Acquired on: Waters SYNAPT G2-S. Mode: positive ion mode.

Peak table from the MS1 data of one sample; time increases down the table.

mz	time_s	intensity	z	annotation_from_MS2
163.978	475	1.6e4	-
501.064	475	1.3e4	-
100.076	475	8.9e3	-
415.999	475	7.7e3	-
634.313	475	7.7e3	-
262.165	483	1.7e5	1
120.102	483	1.5e5	1
138.055	483	1.2e5	1
102.091	483	6.5e4	1
163.969	483	8.7e3	-
201.933	487	1.6e4	-
185.960	487	8.8e3	-
348.929	487	7.7e3	-
364.903	487	7.5e3	-
204.123	492	4.2e5	1
136.076	492	6.3e4	-
119.049	492	5.2e4	-
145.050	492	3.8e4	-
123.044	492	3.5e4	-
147.044	492	3.1e4	-
165.055	492	2.3e4	-
182.081	492	8.6e3	-
118.065	492	7.7e3	-
811.029	495	1.7e4	1
401.249	495	1.7e4	-
795.056	495	7.8e3	1
126.022	500	1.3e5	-
414.001	500	4.7e4	-
288.986	500	2.6e4	1
357.249	500	2.6e4	1
789.046	500	2.3e4	1
108.011	500	2.1e4	-
163.978	500	1.8e4	-
539.019	500	1.8e4	1
251.037	500	1.5e4	-
398.030	500	1.5e4	-
501.064	500	9.0e3	-
376.050	500	9.0e3	-
273.018	500	8.9e3	-
523.045	500	8.5e3	-
188.128	500	8.0e3	-
664.030	500	7.9e3	-
773.075	504	2.0e5	1
276.144	504	1.1e5	1
258.133	504	4.4e4	1
777.069	504	8.1e3	-
366.058	507	1.4e5	-
186.087	507	1.0e5	-
362.085	507	9.6e4	-
258.181	507	3.5e4	-
230.138	507	3.1e4	1
285.192	507	2.7e4	-
206.102	507	2.6e4	-
148.097	507	2.3e4	-
234.149	507	1.9e4	-
188.092	507	1.5e4	-
168.044	507	1.3e4	-
402.126	507	1.3e4	1
246.181	507	9.7e3	1
110.071	512	7.7e4	-
136.062	512	5.6e4	-
156.077	512	3.1e4	-
157.061	512	1.1e4	-
255.094	512	1.1e4	-
144.065	512	1.0e4	-
111.055	512	1.0e4	-
310.128	512	9.0e3	1
248.149	516	2.6e6	1
189.076	516	1.1e5	-
617.359	516	5.4e4	-
240.054	516	5.4e4	-
203.053	516	2.6e4	-
212.105	516	2.6e4	-
103.039	516	2.1e4	-
334.092	516	1.8e4	-
145.050	516	1.7e4	-
460.168	516	1.5e4	-
222.043	516	1.4e4	-
316.136	516	1.4e4	1
379.120	516	8.0e3	-
380.094	521	1.1e5	1
364.121	521	7.4e4	1	C12H23NNaO10+
162.112	521	2.6e4	-
307.043	521	2.3e4	1
218.138	521	1.4e4	-
134.081	521	1.1e4	-
332.110	521	1.1e4	1
143.032	521	1.0e4	-
204.134	525	3.9e5	1
262.128	525	7.4e4	-
157.097	525	4.4e4	1
244.117	525	3.4e4	-
241.154	525	2.7e4	1
158.129	525	2.5e4	-
216.123	525	2.4e4	-
202.069	525	2.0e4	-
116.071	525	8.3e3	-
516.312	530	5.9e4	-
757.406	530	5.7e4	-
795.362	530	4.3e4	-
288.202	530	1.0e4	-
190.107	530	9.6e3	-
457.167	533	5.0e5	1
479.149	533	8.3e4	1
184.090	533	7.5e4	-
252.077	533	6.8e4	1
310.115	533	4.0e4	1
326.110	533	3.6e4	1
398.094	533	3.2e4	-
354.104	533	1.5e4	-
224.062	533	1.2e4	-
413.177	533	1.1e4	1
228.080	533	9.9e3	-
149.014	533	9.6e3	-
208.088	533	8.6e3	-
186.106	537	2.6e6	1
230.096	537	1.2e6	1	C9H16N3O2S+
497.137	537	4.4e5	1
127.033	537	4.0e5	1
459.182	537	3.3e5	1
268.051	537	3.0e5	1
495.123	537	2.3e5	1
481.164	537	2.0e5	1
176.128	537	1.2e5	1
164.988	537	3.5e4	1
229.088	537	2.0e4	-
436.049	537	1.9e4	1
297.144	537	1.8e4	-
180.983	537	1.7e4	-
244.075	537	1.2e4	-
392.060	537	1.2e4	-
408.055	537	1.1e4	1
236.079	537	9.6e3	-
203.139	542	2.6e5	-
245.160	542	8.2e4	-
144.066	542	1.2e4	-
832.237	542	1.1e4	-
160.097	546	2.0e5	-	C7H14NO3+
100.076	546	2.3e4	-
369.249	546	1.8e4	1
758.219	546	1.5e4	1
833.238	546	9.9e3	1
684.201	546	7.7e3	1
283.062	551	3.7e4	1
306.007	551	1.7e4	-
195.994	551	8.8e3	-
363.986	554	3.2e5	1
270.064	554	2.2e5	-	C8H16NO7S+
252.053	554	1.2e5	-
290.009	554	9.1e4	-
417.244	554	6.6e4	-
308.019	554	2.9e4	-
204.032	554	2.2e4	-
201.933	554	2.0e4	-
138.022	554	1.7e4	-
510.193	554	1.6e4	-
126.023	554	1.5e4	-
143.081	554	1.4e4	-
241.095	559	1.5e4	-
590.610	559	8.4e3	-
190.891	563	7.5e3	-
243.944	567	6.3e4	-
468.730	567	7.8e3	-
195.977	572	8.5e4	-
804.671	572	1.9e4	1
412.763	572	1.8e4	-
608.717	572	1.4e4	1
510.740	572	1.3e4	-
330.818	572	1.2e4	-
706.693	572	1.2e4	1
428.794	572	9.5e3	-
414.762	572	9.2e3	-
526.772	572	8.6e3	-
746.629	572	8.3e3	1
566.706	572	8.1e3	-
762.660	572	7.8e3	-
846.601	572	7.8e3	-
844.606	572	7.6e3	-
176.875	575	1.2e6	1
136.940	575	1.2e5	1
234.917	575	7.0e4	1
332.894	575	6.6e4	1
372.829	575	3.8e4	1
528.848	575	2.7e4	1
470.805	575	2.2e4	1
666.759	575	1.9e4	1
568.782	575	1.8e4	1
430.871	575	1.7e4	-
626.826	575	1.3e4	-
180.872	575	1.3e4	-
764.737	575	1.2e4	1
290.883	575	1.1e4	-
486.837	575	9.5e3	-
624.749	575	8.0e3	-
246.004	575	7.8e3	-
165.967	580	1.9e5	-
200.068	584	7.9e4	-
469.096	584	3.2e4	1
314.787	584	2.8e4	-
370.753	584	1.6e4	-
452.698	584	1.6e4	-
507.051	584	1.2e4	-
140.995	584	1.2e4	-
316.785	584	9.9e3	-
454.696	584	7.9e3	-
162.113	589	1.2e6	1
103.039	589	8.3e4	1
132.077	589	5.6e4	-
102.092	589	2.1e4	-
245.943	589	1.1e4	-
371.112	596	3.6e4	-	C13H19N6O5S+
189.124	596	1.9e4	-
409.068	596	1.9e4	-
302.159	596	1.6e4	-
118.086	596	1.5e4	-
190.144	601	2.7e4	-
360.201	605	1.3e4	1
745.418	610	1.9e5	-
348.070	610	7.7e4	-
168.077	610	1.3e4	-
316.175	610	9.1e3	-
556.217	613	1.1e5	1
136.062	613	1.1e5	-	C5H6N5+
422.105	613	7.5e4	1
130.050	613	6.6e4	-
229.118	613	1.5e4	-
427.175	613	1.3e4	-
359.203	618	1.8e5	-
110.071	618	1.3e5	1
156.077	618	6.9e4	1
229.155	618	5.2e4	1
176.103	618	4.4e4	-
236.080	618	2.4e4	1
236.149	618	8.4e3	-
124.087	618	7.7e3	-
334.186	622	1.1e6	-
588.189	622	1.5e5	-
555.232	622	2.3e4	-
346.048	622	1.9e4	-
308.092	622	1.8e4	-
203.139	622	1.8e4	-
459.147	622	1.5e4	1
302.159	622	1.3e4	-
244.075	622	9.1e3	-
146.118	626	1.3e5	-
248.113	626	1.0e5	-
332.170	626	8.4e4	1
273.108	626	6.7e4	1
347.085	626	3.6e4	1
104.107	626	2.1e4	-
291.118	626	1.7e4	1
258.110	626	1.6e4	-
296.066	626	1.6e4	-
225.087	626	1.5e4	-
309.129	626	1.1e4	1
290.160	631	3.9e6	1
213.076	631	1.5e5	-
350.083	631	3.5e4	-
824.837	631	8.5e3	-
825.043	631	7.9e3	-
348.070	634	1.2e5	-
176.128	634	3.1e4	-
288.228	634	3.0e4	-
216.087	634	1.7e4	-
144.102	634	7.8e3	-
276.144	639	1.8e6	1
160.133	639	1.3e6	1
101.060	639	1.2e5	-
262.128	639	5.8e4	-
758.219	639	1.1e4	1
439.100	639	1.0e4	-
334.186	643	6.2e5	1
376.195	643	1.6e4	-
832.238	643	9.1e3	1
684.201	643	7.6e3	1
296.065	648	5.6e5	-
236.992	648	8.6e4	-
560.077	648	4.9e4	-
280.092	648	2.8e4	-
221.019	648	1.0e4	-
295.094	648	8.5e3	-
258.110	652	2.1e6	-	C8H21NO6P+
104.107	652	1.1e6	-
442.964	652	1.5e5	-
184.073	652	9.3e4	-	C5H15NO4P+
144.066	652	5.0e4	-
138.055	652	4.1e4	-
232.081	652	8.5e3	-
306.154	655	1.2e6	-
426.990	655	6.2e4	-
274.092	655	4.3e4	-
226.071	655	3.0e4	-
347.156	655	2.1e4	-
145.050	655	1.9e4	-
159.076	655	1.6e4	-
208.060	655	1.4e4	-
428.035	655	9.7e3	-
126.055	655	9.3e3	-
369.212	660	5.3e4	1
357.212	660	4.4e4	1	C16H29N4O5+
328.111	660	4.0e4	-
130.050	660	1.3e4	-
261.144	664	4.7e5	-	C11H21N2O5+
365.105	664	2.9e5	1
381.078	664	7.0e4	1
405.147	664	3.8e4	-
421.120	664	3.0e4	-
550.125	664	1.1e4	-
370.052	669	2.9e5	-	C10H14N5NaO7P+
136.062	669	5.9e4	-
200.041	669	1.1e4	-
144.927	669	1.1e4	-
331.111	669	8.6e3	-
128.954	673	4.7e5	1
104.992	673	1.6e5	-
186.995	673	1.1e5	-
292.959	673	9.3e4	-
316.920	673	8.9e4	1
268.998	673	5.8e4	-
398.923	673	3.2e4	-
644.931	673	3.2e4	-
562.928	673	3.0e4	-
480.925	673	2.7e4	-
668.892	673	2.5e4	-
750.895	673	2.3e4	-
250.949	673	2.3e4	-
726.934	673	2.2e4	-
374.962	673	2.1e4	-
586.889	673	2.0e4	-
504.887	673	1.7e4	-
496.956	673	1.7e4	-
602.920	673	1.5e4	-
774.855	673	1.3e4	-
520.918	673	1.3e4	-
332.951	673	1.3e4	-
414.953	673	1.3e4	-
626.882	673	1.2e4	-
692.853	673	1.2e4	-
684.923	673	1.2e4	-
708.883	673	1.1e4	-
578.959	673	1.1e4	-
756.805	673	7.9e3	-
164.930	678	1.2e5	-
186.912	678	7.2e4	-
234.918	678	4.3e4	-
260.949	678	4.3e4	-
633.006	678	4.1e4	-
260.172	678	3.3e4	-
611.024	678	3.1e4	-
356.913	678	2.5e4	-
438.915	678	2.1e4	-
544.879	678	1.3e4	-
408.147	678	1.3e4	-
353.092	678	1.2e4	-
610.850	678	1.2e4	-
674.804	678	1.0e4	-
716.814	678	9.0e3	-
650.842	678	8.5e3	-
274.910	681	5.2e4	-
340.882	681	4.0e4	-
446.845	681	3.4e4	-
380.874	681	2.8e4	-
552.809	681	2.7e4	-
422.884	681	2.3e4	-
462.876	681	1.9e4	-
605.790	681	1.7e4	-
658.773	681	1.7e4	-
486.838	681	1.7e4	-
528.847	681	1.6e4	-
568.840	681	1.4e4	-
634.812	681	1.3e4	-
592.801	681	1.2e4	-
764.737	681	1.2e4	-
740.776	681	9.8e3	-
314.902	681	8.1e3	-
698.766	681	7.5e3	-
206.940	685	9.2e3	-
268.915	685	9.1e3	-
365.105	690	6.5e4	-
256.980	690	2.8e4	-
381.078	690	2.3e4	-
142.948	690	2.2e4	-
100.112	690	1.8e4	-
401.213	690	1.8e4	-
550.125	690	1.5e4	-
198.089	690	1.5e4	-
226.069	690	1.2e4	-
234.998	694	1.5e4	-
354.139	694	1.0e4	-
380.094	699	1.8e5	1
244.079	699	3.5e4	-
148.061	699	1.1e4	-
428.036	702	4.6e5	-
450.017	702	2.2e5	-
136.062	702	8.6e4	-
471.999	702	8.4e4	-
348.069	702	3.0e4	-
364.121	707	4.8e5	1	C12H23NNaO10+
684.202	707	2.2e4	1
130.086	707	2.0e4	-
